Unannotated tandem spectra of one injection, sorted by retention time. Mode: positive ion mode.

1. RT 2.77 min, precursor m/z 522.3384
503.3062   1.00
520.3328   0.90
133.0856   0.45
89.0596   0.44
177.1118   0.23
504.3091   0.22
221.1380   0.07
505.3118   0.05
265.1637   0.05
522.3395   0.04
459.2798   0.03
309.1904   0.03
271.1309   0.03
134.0888   0.03

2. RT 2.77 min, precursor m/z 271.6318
249.1171   1.00
251.0792   0.41
233.0705   0.38
163.0272   0.30
161.0639   0.28
227.1035   0.25
205.0918   0.22
207.0545   0.22
189.0427   0.16
183.0789   0.16
196.0846   0.12
89.0592   0.12
218.1012   0.11
145.0166   0.10

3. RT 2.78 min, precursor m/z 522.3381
503.3060   1.00
520.3326   0.87
133.0857   0.43
89.0596   0.38
504.3100   0.21
177.1114   0.21
221.1377   0.08
505.3108   0.06
522.3387   0.04
265.1635   0.04
309.1898   0.03
459.2793   0.03
134.0889   0.03
271.1305   0.03

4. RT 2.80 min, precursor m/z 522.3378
503.3056   1.00
520.3325   0.93
133.0856   0.42
89.0595   0.38
504.3102   0.22
177.1114   0.20
221.1377   0.07
522.3383   0.05
265.1638   0.04
505.3125   0.04
309.1913   0.03
134.0890   0.03
459.2816   0.03
415.2521   0.02

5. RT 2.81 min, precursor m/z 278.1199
278.1195   1.00
146.0405   0.21
227.1021   0.20
205.0911   0.18
161.0672   0.18
183.0780   0.14
207.0551   0.13
181.0621   0.13
174.0715   0.13
168.0536   0.13
233.0706   0.11
159.0514   0.09
249.1144   0.09
221.0688   0.07

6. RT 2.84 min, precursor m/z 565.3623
547.3320   1.00
565.3619   0.45
133.0856   0.40
89.0595   0.35
548.3353   0.26
177.1117   0.19
549.3384   0.07
221.1374   0.06
265.1636   0.04
503.3061   0.03
87.0436   0.03
353.2170   0.03
134.0890   0.03
131.0701   0.02

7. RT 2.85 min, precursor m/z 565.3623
547.3326   1.00
133.0857   0.42
565.3619   0.42
89.0595   0.37
548.3353   0.25
177.1117   0.19
221.1379   0.08
549.3376   0.06
265.1642   0.05
309.1899   0.04
87.0439   0.03
503.3059   0.03
293.1441   0.03
353.2170   0.03

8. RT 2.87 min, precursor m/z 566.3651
564.3587   1.00
547.3323   0.67
133.0856   0.27
89.0597   0.24
548.3349   0.17
177.1119   0.14
566.3648   0.07
221.1381   0.05
549.3381   0.04
265.1635   0.03
309.1903   0.03
87.0440   0.02
134.0887   0.02

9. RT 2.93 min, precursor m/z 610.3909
608.3854   1.00
591.3586   0.45
133.0856   0.22
89.0596   0.20
592.3616   0.13
177.1119   0.11
610.3907   0.07
221.1374   0.03
593.3651   0.03
265.1637   0.02

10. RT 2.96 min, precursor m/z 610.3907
608.3852   1.00
591.3585   0.44
89.0594   0.28
133.0855   0.26
592.3618   0.12
177.1118   0.12
610.3914   0.06
87.0443   0.03
593.3651   0.03
221.1384   0.02
265.1633   0.02

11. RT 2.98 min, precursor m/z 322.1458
322.1457   1.00
168.0555   0.24
181.0620   0.16
271.1283   0.14
146.0411   0.09
249.1142   0.09
203.0751   0.08
160.0443   0.07
159.0508   0.07
103.0369   0.07
251.0770   0.06
163.0318   0.06
188.1027   0.05
207.0536   0.05

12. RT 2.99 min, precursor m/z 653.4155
653.4154   1.00
635.3854   0.97
133.0855   0.58
89.0596   0.48
636.3896   0.28
177.1116   0.24
637.3923   0.07
221.1373   0.07
87.0449   0.06
134.0893   0.05
265.1633   0.04
353.2174   0.03
131.0710   0.03
309.1903   0.03

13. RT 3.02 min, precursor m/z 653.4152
635.3857   1.00
653.4163   0.96
133.0858   0.53
89.0595   0.47
636.3888   0.30
177.1118   0.22
637.3918   0.07
221.1371   0.06
265.1646   0.05
87.0443   0.04
309.1898   0.04
131.0700   0.03
134.0893   0.03
175.0973   0.03

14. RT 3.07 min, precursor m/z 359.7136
89.0593   1.00
133.0855   0.52
166.0893   0.48
188.1038   0.42
144.0766   0.39
210.1169   0.31
177.1105   0.28
351.2018   0.28
337.1703   0.19
232.1290   0.19
233.0685   0.15
351.7026   0.13
207.0551   0.11
251.0797   0.11

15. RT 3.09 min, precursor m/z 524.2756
524.2768   1.00
89.0609   0.20
135.0185   0.10
133.0879   0.09
363.1947   0.07
243.1517   0.06
153.0274   0.05
515.2597   0.05
107.0716   0.05
241.0843   0.05
504.2946   0.05
272.1010   0.04
303.9550   0.04
516.2677   0.04

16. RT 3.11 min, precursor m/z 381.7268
89.0595   1.00
133.0857   0.86
188.1027   0.49
166.0900   0.46
373.2126   0.42
177.1122   0.33
144.0762   0.33
210.1177   0.27
232.1288   0.20
254.1431   0.19
221.1387   0.16
373.7148   0.14
362.2232   0.12
155.0992   0.11

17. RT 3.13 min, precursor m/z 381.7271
89.0595   1.00
133.0856   0.74
166.0895   0.51
373.2143   0.49
188.1028   0.36
177.1110   0.31
144.0765   0.28
210.1160   0.21
232.1311   0.18
221.1385   0.15
359.1831   0.11
362.2233   0.11
373.7167   0.09
254.1413   0.09

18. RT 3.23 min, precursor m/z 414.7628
133.0853   1.00
89.0593   0.90
177.1124   0.63
221.1381   0.24
199.1245   0.23
413.2080   0.22
155.0997   0.19
406.2476   0.18
166.0902   0.15
102.0680   0.13
144.0774   0.12
243.1515   0.10
265.1664   0.10
124.0805   0.09

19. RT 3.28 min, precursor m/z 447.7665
89.0595   1.00
133.0854   0.82
177.1108   0.60
439.2538   0.45
188.1035   0.29
232.1309   0.26
428.2616   0.24
210.1163   0.23
166.0904   0.23
221.1374   0.23
439.7604   0.21
144.0773   0.20
243.1508   0.16
265.1626   0.12

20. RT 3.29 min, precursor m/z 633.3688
87.0440   1.00
633.3741   0.89
89.0610   0.81
177.1137   0.60
133.0853   0.55
547.3358   0.32
131.0677   0.23
88.0468   0.19
552.3240   0.17
622.8209   0.17
225.0521   0.17
503.3175   0.15
109.0061   0.13
369.2064   0.13

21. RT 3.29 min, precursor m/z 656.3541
656.3495   1.00
647.3425   0.12
596.3338   0.08
146.0948   0.08
595.3456   0.07
647.3787   0.07
462.2143   0.07
487.2219   0.07
519.2323   0.07
352.1229   0.07
410.8615   0.07
653.2722   0.06
101.0740   0.06
483.2825   0.06

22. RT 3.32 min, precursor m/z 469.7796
89.0598   1.00
133.0853   0.93
461.2685   0.62
177.1126   0.51
188.1019   0.33
232.1302   0.31
166.0892   0.27
144.0765   0.27
458.7882   0.26
461.7697   0.23
221.1412   0.22
210.1152   0.19
254.1428   0.17
450.2765   0.16

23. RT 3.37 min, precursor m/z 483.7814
89.0594   1.00
133.0854   0.89
177.1118   0.46
221.1389   0.28
144.0777   0.28
166.0907   0.20
188.1030   0.19
210.1163   0.16
243.1527   0.16
232.1293   0.14
155.0975   0.12
199.1241   0.12
134.0872   0.11
102.0695   0.08

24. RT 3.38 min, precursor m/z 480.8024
133.0853   1.00
89.0593   0.99
177.1108   0.54
221.1381   0.38
199.1252   0.34
479.2466   0.27
166.0898   0.20
155.0989   0.19
188.1033   0.19
265.1636   0.18
243.1525   0.14
210.1152   0.14
472.2905   0.13
144.0763   0.11

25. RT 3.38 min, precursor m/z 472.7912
89.0592   1.00
133.0852   0.88
177.1126   0.71
155.0976   0.29
221.1382   0.22
102.0669   0.18
199.1243   0.16
80.0551   0.14
87.0424   0.12
146.0925   0.12
265.1688   0.10
243.1516   0.08
175.0951   0.07
168.1060   0.06

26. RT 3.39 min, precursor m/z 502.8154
133.0850   1.00
89.0596   0.80
177.1122   0.45
501.2615   0.45
221.1395   0.26
144.0770   0.23
199.1246   0.22
166.0906   0.15
87.0455   0.14
265.1640   0.13
232.1284   0.12
155.1000   0.12
102.0670   0.11
188.1036   0.10

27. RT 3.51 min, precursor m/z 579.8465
579.8464   1.00
133.0848   0.71
89.0599   0.55
571.3323   0.50
571.8345   0.44
177.1111   0.40
568.8547   0.29
221.1360   0.25
577.8710   0.22
569.3511   0.19
144.0764   0.16
254.1431   0.16
577.3719   0.15
232.1307   0.15

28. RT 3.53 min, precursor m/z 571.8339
133.0855   1.00
89.0592   0.98
177.1115   0.49
221.1388   0.26
166.0897   0.24
188.1027   0.20
199.1247   0.15
232.1336   0.12
243.1494   0.11
568.8489   0.11
144.0773   0.11
210.1147   0.11
102.0693   0.09
124.0803   0.09

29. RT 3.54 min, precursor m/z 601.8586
601.8599   1.00
89.0598   0.78
133.0849   0.77
593.3478   0.58
177.1121   0.43
590.8693   0.35
593.8479   0.35
599.3797   0.28
599.8838   0.24
221.1387   0.21
591.3745   0.21
254.1432   0.17
166.0903   0.17
232.1307   0.15

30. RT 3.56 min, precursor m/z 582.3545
133.0856   1.00
89.0596   0.80
177.1120   0.69
199.1252   0.39
221.1378   0.39
155.0992   0.23
243.1516   0.20
124.0798   0.13
579.8361   0.12
102.0689   0.10
87.0451   0.09
146.0932   0.09
178.1155   0.08
571.3359   0.08

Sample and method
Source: Homo sapiens
MS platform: maXis
Study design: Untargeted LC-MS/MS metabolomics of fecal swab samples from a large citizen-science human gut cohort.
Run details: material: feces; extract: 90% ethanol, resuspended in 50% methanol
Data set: AmericanGut3K dataset
